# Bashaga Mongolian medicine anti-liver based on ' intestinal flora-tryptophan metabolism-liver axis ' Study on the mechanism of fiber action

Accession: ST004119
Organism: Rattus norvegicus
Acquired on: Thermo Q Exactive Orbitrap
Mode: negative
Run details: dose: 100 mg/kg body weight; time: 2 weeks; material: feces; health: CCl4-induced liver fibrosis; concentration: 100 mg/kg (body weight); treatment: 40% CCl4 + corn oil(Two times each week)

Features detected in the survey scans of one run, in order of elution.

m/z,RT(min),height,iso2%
499.306,5.96,1.0e7,5
407.280,5.96,2.3e6,-
309.170,5.96,7.1e5,-
435.275,6.00,2.4e7,-
389.269,6.00,1.3e7,-
293.176,6.00,4.3e6,2
236.105,6.00,1.0e6,-
452.265,6.00,5.7e5,-
489.359,6.00,5.6e5,-
473.327,6.03,1.5e6,-
449.327,6.03,1.2e6,6
457.257,6.03,9.8e5,-
535.199,6.03,8.8e5,-
779.545,6.03,7.5e5,-
146.937,6.07,8.6e5,-
311.222,6.07,7.0e5,-
313.238,6.11,3.9e6,-
580.327,6.11,1.2e6,-
387.254,6.11,7.4e5,-
485.327,6.14,6.3e6,-
315.254,6.18,1.4e6,-
482.287,6.18,1.4e6,-
363.254,6.18,6.2e5,-
437.290,6.22,4.6e6,3
459.273,6.22,1.9e6,-
309.170,6.25,3.9e6,-
473.327,6.29,1.3e7,5
143.864,6.29,1.4e6,-
495.278,6.29,6.9e5,-
505.353,6.29,5.8e5,-
391.285,6.32,7.6e7,4
424.246,6.32,1.6e7,3
783.577,6.32,6.3e6,15
645.494,6.32,2.3e6,9
141.867,6.32,2.3e6,-
491.210,6.32,1.7e6,-
805.559,6.32,1.1e6,-
536.322,6.32,1.0e6,-
427.261,6.32,9.2e5,29
487.343,6.36,5.4e6,-
485.327,6.43,5.2e6,-
377.269,6.43,1.3e6,-
168.886,6.47,1.9e6,29
374.244,6.47,1.6e6,-
420.250,6.47,1.4e6,-
580.327,6.47,1.1e6,-
407.327,6.47,9.0e5,-
507.332,6.47,8.3e5,-
186.897,6.47,7.1e5,-
461.327,6.47,6.6e5,-
214.879,6.50,4.4e6,32
122.893,6.50,2.0e6,-
321.207,6.54,2.4e6,-
596.322,6.54,1.4e6,8
453.231,6.57,8.3e5,-
239.128,6.61,2.3e6,-
195.138,6.65,2.1e6,-
313.238,6.72,2.2e6,2
293.176,6.72,1.2e6,-
447.311,6.72,7.6e5,-
523.309,6.76,9.6e5,-
484.302,6.79,6.1e5,-
438.262,6.83,2.5e7,-
457.332,6.83,2.4e7,5
389.269,6.83,6.1e6,3
487.342,6.83,1.8e6,-
450.262,6.83,1.1e6,2
383.328,6.83,6.2e5,-
525.319,6.86,1.0e6,-
471.311,6.90,2.6e6,-
311.222,6.90,9.6e5,-
505.353,6.94,1.8e6,6
535.273,6.97,1.5e6,-
476.278,7.01,1.3e6,-
440.268,7.01,9.9e5,-
506.249,7.01,9.8e5,-
538.187,7.01,9.0e5,-
241.898,7.05,7.2e6,31
195.905,7.05,3.8e6,-
168.886,7.05,1.9e6,-
146.937,7.05,1.3e6,-
190.927,7.05,9.0e5,-
124.890,7.05,6.3e5,-
224.908,7.05,6.2e5,-
213.916,7.05,6.0e5,-
197.807,7.08,2.0e6,49
195.810,7.08,1.6e6,-
116.927,7.08,1.5e6,-
279.233,7.08,1.1e6,-
245.894,7.08,8.2e5,-
335.223,7.12,8.2e5,-
479.301,7.15,4.3e6,-
433.295,7.15,2.2e6,-
141.867,7.19,1.3e6,-
285.207,7.19,6.2e5,-
457.332,7.23,4.2e6,-
476.278,7.23,3.8e6,-
116.927,7.23,2.7e6,-
485.327,7.23,1.9e6,-
849.623,7.26,1.9e7,20
580.327,7.26,4.6e6,4
391.312,7.26,3.4e6,-
534.192,7.26,2.1e6,-
449.327,7.26,1.7e6,-
391.216,7.26,1.3e6,-
500.278,7.26,1.1e6,-
371.189,7.26,7.8e5,-
351.184,7.26,6.5e5,-
532.212,7.26,6.4e5,-
641.462,7.26,6.3e5,-
391.285,7.29,5.3e8,4
783.576,7.29,2.4e8,15
437.290,7.29,3.7e7,5
307.191,7.29,2.3e7,1
805.558,7.29,1.6e7,17
837.494,7.29,8.3e6,17
427.261,7.29,8.2e6,32
836.487,7.29,6.7e6,-
459.272,7.29,4.6e6,5
537.288,7.29,4.0e6,-
289.181,7.29,2.8e6,-
515.304,7.29,1.2e6,-
972.619,7.29,8.3e5,-
454.281,7.29,7.9e5,-
821.533,7.29,7.9e5,-
497.293,7.29,6.6e5,-
135.970,7.29,6.2e5,-
132.866,7.29,5.8e5,-
501.322,7.29,5.8e5,-
231.931,7.29,5.7e5,-
195.896,7.29,5.7e5,-
491.210,7.33,8.7e6,6
476.262,7.33,2.6e6,-
471.311,7.33,1.2e6,-
474.208,7.33,7.6e5,-
449.243,7.33,7.4e5,54
508.200,7.33,6.3e5,-
481.181,7.33,6.1e5,-
165.018,7.33,5.9e5,-
489.215,7.33,5.5e5,-
389.269,7.36,3.0e7,8
781.561,7.36,8.9e6,-
116.927,7.36,2.8e6,-
564.330,7.36,7.7e5,-
425.246,7.36,6.0e5,-
516.149,7.36,5.9e5,-
489.194,7.36,5.8e5,-
315.254,7.40,2.4e6,-
143.864,7.40,1.1e6,-
160.841,7.40,9.0e5,-
461.327,7.43,8.1e5,-
487.343,7.43,5.8e5,-
214.879,7.47,3.4e6,32
122.893,7.47,1.9e6,-
168.886,7.47,1.5e6,34
337.205,7.47,5.9e5,-
241.898,7.51,4.5e6,-
195.905,7.51,2.6e6,2
415.281,7.51,6.3e5,-
455.316,7.54,1.7e7,-
523.307,7.54,1.2e6,-
473.327,7.54,1.1e6,-
309.207,7.54,7.1e5,-
224.908,7.54,6.8e5,-
510.325,7.65,7.2e5,-
349.238,7.69,3.3e6,-
433.332,7.69,1.1e6,-
271.228,7.72,1.7e6,-
452.278,7.76,4.3e7,4
311.222,7.76,3.5e6,-
552.203,7.76,1.6e6,10
520.265,7.76,1.5e6,-
905.563,7.76,1.1e6,-
141.867,7.76,1.0e6,-
537.255,7.76,7.7e5,-
143.864,7.76,7.6e5,-
197.807,7.80,2.0e6,45
195.810,7.80,1.5e6,-
146.937,7.83,1.2e6,-
190.928,7.83,9.5e5,-
540.330,7.91,4.1e6,5
309.207,7.98,1.5e6,-
295.228,8.05,2.5e6,-
449.327,8.05,2.1e6,-
478.293,8.13,2.7e6,4
483.311,8.13,9.0e5,-
455.316,8.16,5.9e6,-
436.283,8.20,2.2e6,-
243.899,8.24,3.5e6,-
245.894,8.24,1.3e6,-
523.312,8.24,5.9e5,15
457.333,8.27,1.4e6,-
373.205,8.31,5.8e6,4
363.254,8.31,3.1e6,-
566.346,8.34,1.1e6,-
141.867,8.34,9.2e5,-
134.894,8.34,8.4e5,-
143.864,8.34,6.0e5,-
233.154,8.38,1.7e6,-
375.254,8.45,6.5e5,-
466.293,8.52,1.4e6,-
313.238,8.52,6.6e5,-
297.243,8.56,1.7e7,2
397.168,8.56,1.0e6,10
328.249,8.56,9.6e5,-
485.327,8.56,8.1e5,-
422.108,8.56,7.8e5,-
281.158,8.63,6.1e5,-
407.316,8.67,3.1e6,4
537.328,8.71,1.5e6,-
385.275,8.85,6.2e5,-
349.275,8.89,9.3e5,-
377.269,8.92,7.9e6,3
457.332,8.92,3.0e6,-
407.316,8.92,2.2e6,4
375.254,8.92,8.3e5,-
507.317,8.92,5.5e5,-
537.328,9.00,1.5e6,-
361.275,9.00,8.5e5,-
399.253,9.00,6.8e5,-
279.233,9.03,7.9e5,-
563.343,9.11,2.0e6,6
115.919,9.14,2.9e6,-
342.265,9.14,6.8e5,-
441.301,9.22,1.3e6,-
475.215,9.22,9.6e5,-
421.296,9.22,7.7e5,-
375.290,9.22,7.6e5,-
521.220,9.22,7.1e5,24
457.332,9.25,5.7e5,-
269.212,9.29,8.4e6,-
250.144,9.29,6.6e5,-
480.309,9.32,1.5e6,-
299.259,9.36,7.2e7,2
399.184,9.36,6.4e6,6
367.246,9.36,2.3e6,-
424.124,9.36,1.4e6,65
418.158,9.36,1.3e6,32
460.100,9.36,1.1e6,-
563.343,9.36,1.1e6,8
462.097,9.36,9.4e5,-
382.181,9.36,8.9e5,-
484.161,9.36,8.6e5,-
435.234,9.36,5.9e5,-
471.347,9.43,3.2e6,-
353.212,9.43,1.5e6,-
403.285,9.43,1.2e6,3
136.890,9.47,2.0e6,-
568.217,9.47,1.3e6,61
604.194,9.47,1.1e6,84
543.278,9.47,6.6e5,-
116.920,9.47,5.9e5,-
391.285,9.50,4.3e6,-
243.899,9.50,1.0e6,-
491.210,9.50,6.5e5,-
363.290,9.54,3.6e6,3
521.333,9.61,6.7e5,-
375.290,9.65,1.0e6,-
295.228,9.68,1.6e6,-
397.168,9.68,1.3e6,-
297.243,9.68,8.1e5,-
325.275,9.68,7.2e5,-
426.171,9.68,6.3e5,-
469.332,9.72,2.5e6,-
445.332,9.72,1.1e6,-
433.332,9.76,1.2e6,-
568.361,9.76,8.8e5,7
477.343,9.79,2.7e6,4
271.228,9.83,8.2e6,-
100.932,9.83,1.1e6,-
339.215,9.83,6.6e5,-
116.920,9.83,5.9e5,-
371.153,9.83,5.8e5,-
557.293,9.86,1.1e6,-
538.323,9.86,9.4e5,-
464.314,9.86,9.2e5,-
595.385,9.86,7.2e5,-
475.343,9.86,6.8e5,-
521.333,9.93,1.5e6,-
655.338,9.93,7.9e5,-
413.306,9.93,5.8e5,-
435.348,9.97,2.4e6,4
389.306,10.00,1.3e6,4
403.285,10.04,1.0e6,-
405.301,10.07,8.4e6,4
116.920,10.07,8.6e5,-
505.226,10.07,5.5e5,-
401.142,10.11,8.4e5,-
377.306,10.14,1.9e6,-
453.195,10.14,1.0e6,-
455.316,10.14,6.8e5,-
547.348,10.18,2.0e6,-
265.148,10.18,1.1e6,5
116.920,10.18,1.1e6,-
377.142,10.25,2.0e6,-
439.285,10.29,2.7e6,-
469.332,10.29,5.7e5,-
271.228,10.33,1.6e7,2
339.215,10.33,1.2e6,-
356.205,10.33,8.3e5,-
371.153,10.33,7.3e5,-
116.927,10.36,1.3e7,2
285.243,10.36,4.2e6,2
100.932,10.36,1.7e6,-
623.416,10.40,1.2e6,-
441.301,10.43,6.5e6,5
541.226,10.43,6.9e5,-
114.933,10.43,6.8e5,-
216.853,10.43,6.0e5,-
327.127,10.47,2.1e6,-
116.920,10.50,1.4e6,-
297.153,10.50,7.8e5,6
434.273,10.54,1.1e6,-
427.158,10.61,1.6e6,-
100.932,10.64,2.1e6,-
297.243,10.64,1.5e6,-
417.301,10.64,9.8e5,-
391.321,10.68,1.3e7,3
491.247,10.68,1.5e6,-
437.327,10.68,9.4e5,-
427.298,10.68,6.5e5,-
116.920,10.71,1.6e6,-
353.142,10.71,1.2e6,-
113.925,10.71,6.8e5,-
339.233,10.75,6.7e7,3
285.243,10.78,6.8e5,-
403.158,10.85,2.8e6,4
341.142,10.92,2.8e6,-
136.890,10.92,1.5e6,-
101.932,10.96,5.9e5,-
429.173,10.99,8.2e5,-
116.927,11.03,2.4e7,-
379.158,11.03,1.9e7,3
117.927,11.03,2.6e6,-
113.925,11.03,1.5e6,-
132.922,11.03,1.4e6,-
464.135,11.03,1.2e6,-
671.437,11.03,1.1e6,7
117.918,11.03,1.1e6,-
377.163,11.03,1.0e6,-
114.933,11.03,1.0e6,-
627.410,11.03,8.7e5,10
715.463,11.03,7.9e5,12
112.984,11.03,7.6e5,-
583.384,11.03,7.1e5,3
129.974,11.03,5.7e5,-
455.210,11.06,8.0e5,-
549.364,11.06,6.2e5,-
431.316,11.10,1.8e6,-
475.343,11.10,1.1e6,-
116.927,11.27,1.2e7,-
549.364,11.30,8.0e5,-
149.993,11.34,5.8e5,-
136.890,11.41,2.2e6,-
135.893,11.44,8.9e5,-
201.905,11.44,7.4e5,-
417.337,11.44,5.7e5,-
149.993,11.48,7.2e5,-
312.836,11.48,6.0e5,-
200.858,11.55,1.8e6,-
445.332,11.62,3.6e6,5
299.259,11.62,1.2e6,-
134.893,11.66,2.7e7,-
136.890,11.66,8.8e6,-
135.894,11.66,3.1e6,33
132.899,11.66,1.2e6,-
627.208,11.66,1.0e6,-
234.819,11.66,7.3e5,-
545.257,11.66,6.8e5,-
527.283,11.66,6.4e5,-
431.189,11.66,6.2e5,-
135.970,11.69,1.9e6,-
511.309,11.69,1.5e6,18
115.919,11.73,3.7e7,-
116.927,11.73,1.3e7,-
144.922,11.73,6.7e6,-
355.158,11.73,5.9e6,-
100.932,11.73,5.5e6,-
116.920,11.73,4.4e6,7
113.925,11.73,1.6e6,-
132.922,11.73,1.5e6,-
440.135,11.73,1.4e6,-
117.918,11.73,1.1e6,-
101.932,11.73,8.9e5,-
161.912,11.76,4.0e6,-
145.922,11.76,8.4e5,-
419.353,11.83,3.9e6,4
381.173,11.90,7.5e6,2
466.151,11.90,1.3e6,-
617.510,11.90,7.5e5,7
136.890,11.94,4.3e6,-
135.894,11.94,1.5e6,-
162.913,11.94,5.7e5,-
113.925,11.98,1.6e6,-
105.959,11.98,7.4e5,-
135.970,12.01,3.4e6,-
165.018,12.01,1.2e6,-
126.904,12.01,5.4e5,-
132.922,12.05,1.3e6,-
459.348,12.15,1.9e6,-
309.174,12.23,5.5e5,-
511.309,12.26,6.1e5,-
161.912,12.41,2.7e6,-
617.510,12.44,8.8e5,8
149.993,12.62,5.6e6,-
100.932,12.62,1.3e6,-
105.959,12.69,2.2e6,-
297.243,12.69,2.0e6,-
149.993,12.73,6.7e6,-
116.927,12.87,5.3e6,-
